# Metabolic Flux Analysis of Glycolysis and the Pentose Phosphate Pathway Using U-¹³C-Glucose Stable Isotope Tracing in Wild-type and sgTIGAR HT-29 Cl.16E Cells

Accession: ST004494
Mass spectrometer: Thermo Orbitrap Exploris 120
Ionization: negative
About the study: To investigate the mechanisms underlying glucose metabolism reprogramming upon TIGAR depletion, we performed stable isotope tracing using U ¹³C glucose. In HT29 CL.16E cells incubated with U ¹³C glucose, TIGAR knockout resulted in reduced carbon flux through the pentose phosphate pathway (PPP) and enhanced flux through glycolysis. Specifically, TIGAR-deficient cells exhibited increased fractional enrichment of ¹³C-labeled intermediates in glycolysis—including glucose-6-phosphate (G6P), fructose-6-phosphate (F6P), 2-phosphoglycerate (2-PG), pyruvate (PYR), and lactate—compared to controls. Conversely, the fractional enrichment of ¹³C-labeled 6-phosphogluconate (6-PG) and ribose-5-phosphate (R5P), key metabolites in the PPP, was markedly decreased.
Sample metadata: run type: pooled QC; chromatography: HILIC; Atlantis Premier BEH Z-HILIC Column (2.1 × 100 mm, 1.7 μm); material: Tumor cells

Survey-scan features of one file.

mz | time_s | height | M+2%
367.1053 | 177 | 4.7e5 | 5
143.9915 | 178 | 4.3e5 | -
71.0139 | 178 | 3.0e5 | -
179.0562 | 178 | 7.0e5 | -
164.0717 | 178 | 4.1e5 | -
116.9725 | 179 | 2.7e5 | -
171.0275 | 179 | 3.2e5 | -
116.0353 | 179 | 2.4e5 | -
223.0200 | 179 | 2.8e5 | -
116.9725 | 179 | 2.4e5 | -
164.0717 | 180 | 3.8e5 | -
112.0517 | 180 | 3.3e5 | -
203.0231 | 180 | 1.9e5 | -
217.0030 | 180 | 1.0e6 | -
179.0561 | 180 | 4.5e5 | -
187.0419 | 180 | 4.3e5 | -
171.0275 | 180 | 2.4e5 | -
305.0231 | 180 | 4.1e5 | -
119.9470 | 180 | 3.7e5 | -
143.9915 | 181 | 5.5e5 | -
387.0262 | 181 | 3.1e5 | -
112.0517 | 183 | 3.3e5 | -
143.9914 | 184 | 4.5e5 | -
86.0247 | 184 | 2.9e5 | -
218.1034 | 184 | 2.1e5 | -
203.0231 | 184 | 2.0e5 | -
274.0609 | 185 | 3.0e5 | -
255.1326 | 185 | 1.7e6 | -
160.0615 | 185 | 9.6e5 | -
201.0493 | 185 | 6.1e5 | -
74.0248 | 185 | 4.9e5 | -
209.1547 | 185 | 4.8e5 | -
139.9845 | 185 | 4.3e5 | -
258.0833 | 185 | 4.0e5 | 16
419.1388 | 185 | 3.0e5 | -
280.0779 | 185 | 2.5e5 | -
174.0303 | 185 | 3.7e5 | 36
337.1358 | 185 | 2.3e5 | -
146.0459 | 185 | 5.4e5 | -
164.0717 | 185 | 4.5e5 | -
253.1446 | 185 | 2.9e5 | -
501.1419 | 185 | 2.6e5 | -
92.0345 | 185 | 1.9e5 | -
117.0688 | 185 | 1.9e5 | -
116.9286 | 186 | 5.2e5 | -
350.0893 | 186 | 1.9e5 | -
168.9894 | 186 | 4.5e5 | -
444.0840 | 186 | 3.2e5 | -
203.0866 | 186 | 2.5e5 | -
194.9058 | 186 | 2.3e5 | -
362.0809 | 187 | 3.4e5 | -
85.0043 | 187 | 3.2e5 | -
209.1547 | 187 | 4.3e5 | -
116.9724 | 187 | 2.5e5 | -
143.9915 | 188 | 5.0e5 | -
256.0594 | 188 | 2.8e5 | -
112.0517 | 189 | 3.8e5 | -
215.1289 | 189 | 2.9e5 | -
85.0043 | 189 | 2.6e5 | -
143.9915 | 190 | 4.9e5 | -
116.9725 | 190 | 3.1e5 | -
146.0459 | 191 | 2.4e5 | -
131.0350 | 191 | 6.3e5 | -
117.0751 | 191 | 4.4e5 | -
114.0561 | 191 | 1.8e6 | -
168.9894 | 192 | 5.0e5 | -
134.8947 | 192 | 4.8e5 | -
117.0751 | 192 | 3.1e5 | -
514.6730 | 192 | 2.6e5 | -
119.9470 | 192 | 5.3e5 | -
168.9893 | 193 | 5.3e5 | -
199.0336 | 193 | 3.9e5 | -
172.0146 | 193 | 2.7e5 | -
117.0751 | 193 | 2.8e5 | -
256.0594 | 193 | 3.4e5 | 35
112.0517 | 194 | 3.5e5 | -
199.0336 | 194 | 5.6e5 | -
415.1075 | 194 | 2.6e5 | -
360.0652 | 194 | 3.7e5 | -
112.0517 | 195 | 4.4e5 | -
143.9914 | 195 | 3.9e5 | -
497.1106 | 195 | 2.6e5 | -
116.9286 | 195 | 5.3e5 | -
102.0197 | 195 | 3.9e5 | -
130.0510 | 195 | 3.9e5 | -
119.0350 | 195 | 3.5e5 | -
272.0453 | 195 | 3.1e5 | -
278.0622 | 195 | 2.9e5 | -
154.9474 | 195 | 1.8e5 | -
442.0683 | 196 | 3.3e5 | -
74.0248 | 196 | 3.2e5 | -
256.0677 | 196 | 5.1e5 | 14
85.0043 | 196 | 4.3e5 | -
209.1547 | 196 | 3.8e5 | -
164.0717 | 196 | 3.7e5 | -
197.0625 | 196 | 2.3e5 | -
251.1013 | 196 | 9.9e5 | -
119.0350 | 196 | 4.9e5 | -
86.0247 | 196 | 2.6e5 | -
311.1099 | 196 | 2.1e5 | -
118.0510 | 196 | 3.1e5 | -
121.0295 | 197 | 3.5e5 | -
92.0345 | 197 | 2.0e5 | -
102.0197 | 197 | 8.5e5 | -
181.0718 | 197 | 6.0e5 | -
143.9914 | 197 | 3.5e5 | -
165.0193 | 197 | 2.9e5 | -
112.0517 | 198 | 3.7e5 | -
143.9915 | 198 | 3.2e5 | -
163.0400 | 198 | 2.2e5 | -
202.0485 | 198 | 6.9e5 | -
146.0459 | 199 | 6.9e5 | -
119.0502 | 199 | 1.9e5 | -
217.0030 | 199 | 9.3e5 | -
189.0405 | 199 | 3.8e5 | -
344.0986 | 200 | 6.4e5 | -
134.0472 | 200 | 2.7e5 | -
427.0862 | 200 | 5.6e5 | -
206.0492 | 200 | 5.3e5 | 7
463.0630 | 200 | 2.2e5 | -
218.0225 | 200 | 3.8e5 | -
690.1640 | 200 | 3.0e5 | -
291.0268 | 200 | 2.2e5 | -
666.1190 | 200 | 1.8e5 | -
238.0252 | 201 | 1.7e6 | -
119.0503 | 201 | 1.4e6 | -
602.1529 | 201 | 4.1e5 | -
72.0091 | 201 | 3.3e5 | -
443.0602 | 201 | 3.0e5 | -
671.1561 | 201 | 2.3e5 | -
457.0550 | 201 | 1.9e5 | -
586.1783 | 201 | 1.4e6 | 7
93.0346 | 201 | 1.2e6 | -
441.0810 | 201 | 6.2e5 | 33
112.0517 | 201 | 4.9e5 | -
281.0182 | 201 | 4.7e5 | -
487.1074 | 201 | 4.1e5 | -
217.9914 | 201 | 3.5e5 | -
217.0830 | 201 | 2.5e5 | -
805.2082 | 201 | 2.3e5 | -
484.0740 | 201 | 2.3e5 | -
992.2890 | 201 | 2.2e5 | -
847.1928 | 201 | 2.1e5 | -
300.0395 | 201 | 2.1e5 | -
279.9919 | 201 | 1.9e5 | -
202.0485 | 201 | 1.7e6 | -
421.0783 | 201 | 1.2e6 | -
202.0788 | 201 | 1.0e6 | -
116.9286 | 201 | 8.5e5 | -
789.2351 | 201 | 7.7e5 | 12
468.1000 | 201 | 6.5e5 | -
74.0248 | 201 | 4.8e5 | -
164.0717 | 201 | 4.1e5 | -
811.2166 | 201 | 4.0e5 | -
827.1904 | 201 | 3.6e5 | -
644.1371 | 201 | 3.5e5 | 44
136.0768 | 201 | 3.4e5 | -
120.0316 | 201 | 2.5e5 | -
220.0591 | 201 | 1.8e5 | -
630.1421 | 201 | 1.8e5 | -
238.0252 | 201 | 1.5e6 | 38
119.0503 | 201 | 1.3e6 | -
608.1603 | 201 | 1.2e6 | 5
624.1343 | 201 | 4.2e5 | 12
322.0783 | 201 | 2.0e5 | -
106.0424 | 201 | 1.9e5 | -
490.0818 | 201 | 1.8e5 | -
102.0197 | 202 | 1.6e6 | -
93.0346 | 202 | 1.1e6 | -
349.1016 | 202 | 9.4e5 | -
203.0866 | 202 | 5.1e5 | -
176.0564 | 202 | 2.1e5 | -
300.0256 | 202 | 2.1e5 | -
210.9997 | 202 | 1.9e5 | -
307.1122 | 202 | 5.8e5 | -
362.1457 | 202 | 4.1e5 | -
128.0353 | 202 | 3.7e5 | -
229.1346 | 202 | 3.3e5 | -
186.9973 | 202 | 2.2e5 | -
501.6653 | 202 | 2.0e5 | -
371.1366 | 203 | 4.5e5 | -
509.0894 | 203 | 1.9e5 | -
181.0718 | 203 | 1.3e6 | 10
284.0516 | 203 | 9.5e5 | -
366.0547 | 203 | 5.3e5 | -
201.0255 | 203 | 1.5e6 | 5
369.1210 | 203 | 4.8e5 | -
448.0578 | 203 | 3.5e5 | -
116.9725 | 204 | 2.4e5 | -
305.0231 | 204 | 2.7e5 | -
143.9915 | 204 | 2.7e5 | -
530.0609 | 204 | 2.1e5 | -
92.9280 | 204 | 2.9e5 | -
116.9725 | 205 | 3.2e5 | -
94.9251 | 205 | 7.8e5 | -
119.9470 | 205 | 1.2e6 | -
121.9441 | 205 | 3.5e5 | -
162.8391 | 206 | 9.0e5 | -
135.8948 | 206 | 7.7e5 | -
128.0353 | 206 | 5.0e5 | -
